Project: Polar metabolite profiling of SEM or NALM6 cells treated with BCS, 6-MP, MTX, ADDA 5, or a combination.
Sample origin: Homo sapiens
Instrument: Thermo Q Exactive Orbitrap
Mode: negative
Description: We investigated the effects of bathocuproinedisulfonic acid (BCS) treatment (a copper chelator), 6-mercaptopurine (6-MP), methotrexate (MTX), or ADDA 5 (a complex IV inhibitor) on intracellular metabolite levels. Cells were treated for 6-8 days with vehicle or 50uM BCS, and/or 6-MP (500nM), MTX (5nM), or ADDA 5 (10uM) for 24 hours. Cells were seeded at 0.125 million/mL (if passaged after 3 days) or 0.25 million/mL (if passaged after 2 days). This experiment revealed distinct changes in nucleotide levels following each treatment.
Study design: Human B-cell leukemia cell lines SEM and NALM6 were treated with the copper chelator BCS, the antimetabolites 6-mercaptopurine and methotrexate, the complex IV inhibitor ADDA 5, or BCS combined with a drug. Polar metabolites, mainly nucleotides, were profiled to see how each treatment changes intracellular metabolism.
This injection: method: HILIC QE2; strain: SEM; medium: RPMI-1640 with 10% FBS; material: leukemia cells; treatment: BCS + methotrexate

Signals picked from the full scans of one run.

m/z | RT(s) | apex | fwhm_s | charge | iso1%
98.025 | 180 | 4.2e5 | 25 | - | -
650.042 | 180 | 3.6e5 | 12 | 1 | 21
190.055 | 180 | 2.7e5 | 25 | - | -
135.946 | 180 | 2.4e5 | 75 | - | -
213.041 | 180 | 2.0e5 | 19 | - | -
227.021 | 180 | 1.9e5 | 19 | - | -
439.046 | 180 | 1.8e5 | 28 | - | -
415.007 | 180 | 1.8e5 | 22 | 1 | 12
350.045 | 180 | 1.7e5 | 29 | - | -
195.004 | 180 | 1.7e5 | 13 | - | -
72.009 | 180 | 1.6e5 | 10 | - | -
179.997 | 182 | 1.3e6 | 82 | - | -
265.029 | 182 | 8.7e5 | 26 | 1 | 14
180.989 | 182 | 7.8e5 | 72 | - | -
407.002 | 182 | 6.3e5 | 33 | - | -
340.033 | 182 | 5.4e5 | 19 | - | -
533.992 | 182 | 2.4e5 | 21 | - | -
341.025 | 182 | 1.8e5 | 22 | - | -
181.027 | 182 | 1.5e5 | 12 | - | -
679.070 | 182 | 1.5e5 | 17 | - | -
526.132 | 183 | 3.8e5 | 16 | 1 | 25
191.047 | 183 | 4.7e5 | 41 | - | -
398.952 | 183 | 4.3e5 | 25 | - | -
299.041 | 183 | 3.3e5 | 12 | - | -
512.062 | 183 | 3.2e5 | 15 | 1 | 23
220.019 | 183 | 2.7e5 | 13 | - | -
194.047 | 183 | 2.6e5 | 26 | - | -
170.996 | 183 | 1.8e5 | 28 | - | -
287.041 | 184 | 1.5e5 | 23 | - | -
442.932 | 185 | 8.0e5 | 32 | - | -
181.015 | 185 | 5.7e5 | 38 | - | -
563.020 | 185 | 3.1e5 | 20 | - | -
198.987 | 185 | 2.9e5 | 28 | - | -
368.966 | 185 | 2.7e5 | 14 | - | -
205.160 | 185 | 2.0e5 | 57 | - | -
150.057 | 185 | 1.7e5 | 23 | - | -
349.152 | 185 | 1.7e5 | 43 | - | -
286.057 | 185 | 1.5e5 | 10 | - | -
164.084 | 185 | 1.5e5 | 25 | - | -
309.019 | 186 | 5.0e5 | 25 | 1 | 16
179.047 | 186 | 1.5e6 | 32 | - | -
295.040 | 186 | 6.3e5 | 24 | 1 | 14
354.029 | 186 | 3.7e5 | 22 | 1 | 25
210.061 | 186 | 3.4e5 | 28 | - | -
236.068 | 186 | 3.2e5 | 25 | - | -
195.042 | 186 | 3.2e5 | 32 | - | -
108.005 | 186 | 3.1e5 | 31 | - | -
522.854 | 186 | 2.8e5 | 23 | - | -
421.137 | 186 | 1.6e5 | 45 | - | -
244.046 | 186 | 1.5e5 | 15 | - | -
394.072 | 186 | 1.5e5 | 26 | - | -
139.053 | 187 | 6.2e5 | 19 | - | -
492.877 | 187 | 4.6e5 | 28 | - | -
219.042 | 187 | 4.4e5 | 22 | - | -
151.995 | 187 | 3.9e5 | 31 | - | -
491.884 | 189 | 3.7e5 | 31 | - | -
199.983 | 189 | 2.3e6 | 29 | - | -
449.012 | 189 | 5.4e5 | 28 | 1 | 25
399.943 | 189 | 4.5e5 | 21 | - | -
199.992 | 189 | 4.5e5 | 26 | - | -
186.115 | 189 | 4.1e5 | 25 | - | -
135.053 | 189 | 3.6e5 | 9 | - | -
208.050 | 189 | 2.2e5 | 19 | - | -
443.936 | 189 | 1.7e5 | 26 | - | -
153.992 | 189 | 1.5e5 | 13 | - | -
680.052 | 190 | 1.8e5 | 10 | 1 | 23
578.073 | 190 | 1.5e5 | 12 | 1 | 25
128.037 | 190 | 7.1e5 | 16 | - | -
293.078 | 190 | 4.8e5 | 32 | - | -
295.094 | 190 | 2.6e5 | 37 | - | -
234.089 | 190 | 1.6e5 | 38 | - | -
490.881 | 192 | 2.0e6 | 35 | - | -
443.095 | 192 | 1.1e6 | 35 | - | -
206.094 | 192 | 5.9e5 | 35 | - | -
545.044 | 192 | 4.1e5 | 32 | - | -
311.089 | 192 | 3.5e5 | 27 | - | -
251.068 | 192 | 3.4e5 | 20 | - | -
152.037 | 192 | 2.8e5 | 35 | - | -
197.980 | 192 | 2.7e5 | 7 | - | -
416.056 | 192 | 2.5e5 | 25 | - | -
164.036 | 192 | 2.3e5 | 35 | - | -
124.995 | 193 | 8.2e5 | 9 | - | -
110.026 | 193 | 3.8e5 | 38 | - | -
202.037 | 193 | 3.4e5 | 16 | - | -
564.004 | 193 | 3.0e5 | 12 | - | -
244.946 | 193 | 2.4e5 | 23 | - | -
183.067 | 193 | 2.3e5 | 12 | - | -
358.022 | 193 | 1.9e5 | 26 | - | -
165.998 | 193 | 1.9e5 | 28 | - | -
198.061 | 193 | 1.9e5 | 21 | - | -
200.987 | 193 | 1.7e5 | 25 | - | -
340.014 | 195 | 5.1e5 | 14 | 1 | 14
442.082 | 195 | 1.5e5 | 25 | - | -
454.056 | 196 | 2.0e5 | 10 | - | -
274.057 | 196 | 1.7e5 | 26 | - | -
250.018 | 196 | 7.5e5 | 29 | - | -
392.986 | 196 | 4.9e5 | 40 | 1 | 22
197.058 | 196 | 2.5e5 | 22 | - | -
444.098 | 196 | 2.4e5 | 36 | 1 | 16
411.051 | 196 | 1.6e5 | 40 | - | -
